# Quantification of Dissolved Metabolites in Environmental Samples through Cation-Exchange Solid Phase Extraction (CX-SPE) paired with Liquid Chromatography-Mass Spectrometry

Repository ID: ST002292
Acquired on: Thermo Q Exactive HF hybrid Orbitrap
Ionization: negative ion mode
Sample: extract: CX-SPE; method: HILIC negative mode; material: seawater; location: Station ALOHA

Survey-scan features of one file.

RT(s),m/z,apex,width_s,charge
163,76.003,5.8e4,7,-
164,105.959,1.4e5,9,-
164,228.089,8.3e4,10,-
164,162.051,5.0e4,19,-
165,163.977,2.7e5,7,-
165,212.017,7.5e4,34,-
167,66.009,3.7e5,10,-
167,177.078,2.5e5,15,-
167,108.019,2.4e5,10,-
167,93.008,2.2e5,14,-
167,134.072,1.9e5,12,-
167,173.083,1.8e5,16,-
167,76.987,1.4e5,9,-
167,161.083,1.4e5,7,-
167,165.078,1.1e5,5,-
167,110.043,1.1e5,7,-
167,84.019,1.1e5,8,-
167,107.037,9.6e4,16,-
167,119.024,9.0e4,18,-
167,188.057,6.1e4,14,-
167,125.071,5.9e4,7,-
167,150.030,5.7e4,10,-
167,179.057,5.5e4,10,-
167,123.019,5.4e4,13,-
168,131.035,3.9e5,17,-
168,116.024,1.6e5,9,-
168,99.055,6.9e4,33,-
168,228.070,6.0e4,33,-
168,204.536,5.3e4,14,-
169,308.902,6.1e4,6,-
170,61.005,9.0e4,6,-
170,226.010,6.5e4,16,-
172,238.128,7.1e4,6,-
172,281.249,5.0e4,25,-
173,221.801,3.5e5,6,-
173,223.798,3.5e5,5,-
173,225.796,1.6e5,11,-
173,132.928,8.1e4,11,-
173,241.051,8.0e4,26,-
173,84.044,6.7e4,13,-
